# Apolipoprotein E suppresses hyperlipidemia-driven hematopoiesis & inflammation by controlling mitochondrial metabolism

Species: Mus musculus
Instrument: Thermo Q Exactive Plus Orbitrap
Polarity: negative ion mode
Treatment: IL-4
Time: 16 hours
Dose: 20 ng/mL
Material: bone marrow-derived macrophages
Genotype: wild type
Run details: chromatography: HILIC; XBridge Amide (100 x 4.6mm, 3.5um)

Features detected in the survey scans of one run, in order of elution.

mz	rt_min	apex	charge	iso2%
240.9523	8.63	3.8e5	-	-
332.8961	8.63	3.7e5	-	-
164.9544	8.63	3.7e5	-	-
404.8313	8.63	3.5e5	-	-
118.9309	8.63	3.4e5	-	-
382.9563	8.63	3.3e5	-	-
284.9787	8.63	2.6e5	-	-
502.8078	8.63	2.2e5	-	-
186.0175	8.63	2.0e5	-	-
630.9053	8.63	2.0e5	-	-
208.8763	8.63	1.8e5	-	-
412.9578	8.63	1.8e5	-	-
281.2490	8.63	1.7e5	-	-
157.9124	8.63	1.6e5	-	-
156.0778	8.63	1.6e5	-	-
368.9405	8.63	1.5e5	-	-
156.5886	8.63	1.4e5	-	-
480.9333	8.63	1.3e5	-	-
133.0038	8.63	1.3e5	-	-
120.9279	8.63	1.1e5	-	-
412.9022	8.63	1.1e5	-	-
358.9119	8.63	1.0e5	-	-
703.9389	8.63	9.7e4	-	-
114.8943	8.63	7.6e4	-	-
524.8550	8.65	1.2e6	1	60
156.9170	8.65	9.9e5	-	-
136.9418	8.65	9.1e5	-	-
304.8564	8.65	7.1e5	-	-
744.8572	8.65	6.3e5	1	55
306.8538	8.65	5.0e5	-	-
622.8351	8.65	4.6e5	-	-
402.8340	8.65	4.2e5	-	-
624.8330	8.65	3.2e5	-	-
430.8740	8.65	2.9e5	-	-
144.9736	8.65	2.7e5	-	-
500.8106	8.65	2.6e5	-	-
454.9185	8.65	2.6e5	-	-
722.8109	8.65	2.3e5	-	-
206.8792	8.65	2.1e5	-	-
528.8499	8.65	2.1e5	-	-
552.8949	8.65	2.1e5	-	-
308.8511	8.65	2.0e5	-	-
256.2366	8.65	2.0e5	-	-
158.9823	8.65	1.9e5	-	-
352.9229	8.65	1.7e5	-	-
844.8365	8.65	1.5e5	-	-
156.0810	8.65	1.5e5	-	-
600.7864	8.65	1.3e5	-	-
199.1705	8.65	1.3e5	-	-
598.7891	8.65	1.1e5	-	-
60.9912	8.65	7.9e4	-	-
125.0358	8.65	7.4e4	-	-
264.0063	8.65	7.4e4	-	-
156.7882	8.68	6.0e5	-	-
166.0292	8.68	3.7e5	-	-
356.9412	8.68	3.7e5	-	-
532.9254	8.68	3.5e5	-	-
228.0645	8.68	3.2e5	-	-
436.9074	8.68	3.1e5	-	-
143.9707	8.68	3.0e5	-	-
97.9770	8.68	3.0e5	-	-
842.8373	8.68	2.7e5	-	-
132.9415	8.68	2.3e5	-	-
720.8129	8.68	2.1e5	-	-
689.8284	8.68	1.8e5	-	-
279.0426	8.68	1.8e5	-	-
234.9188	8.68	1.7e5	-	-
139.9759	8.68	1.5e5	-	-
396.9807	8.68	1.5e5	-	-
510.9345	8.68	1.2e5	-	-
184.9861	8.68	1.2e5	-	-
211.0015	8.68	1.2e5	-	-
132.9883	8.68	1.1e5	-	-
534.9242	8.68	1.1e5	-	-
219.0069	8.68	9.6e4	-	-
177.0925	8.68	9.2e4	-	-
73.9328	8.68	6.9e4	-	-
157.0654	8.71	1.0e6	-	-
156.9997	8.71	9.6e5	-	-
157.0448	8.71	9.2e5	-	-
156.9392	8.71	7.8e5	-	-
711.8745	8.71	7.3e5	1	48
124.0587	8.71	4.8e5	-	-
589.8494	8.71	4.0e5	-	-
156.9786	8.71	3.2e5	-	-
124.0405	8.71	2.7e5	-	-
687.8305	8.71	1.6e5	-	-
133.1063	8.71	1.6e5	-	-
145.0874	8.71	1.5e5	-	-
132.7863	8.71	1.5e5	-	-
143.9788	8.71	1.3e5	-	-
253.2176	8.71	1.2e5	-	-
650.8758	8.71	1.1e5	-	-
397.8898	8.71	1.1e5	-	-
258.9643	8.71	1.0e5	-	-
597.9201	8.71	8.6e4	-	-
393.8949	8.74	1.2e6	-	-
79.9574	8.74	9.6e5	-	-
395.8921	8.74	6.1e5	-	-
491.8713	8.74	6.0e5	-	-
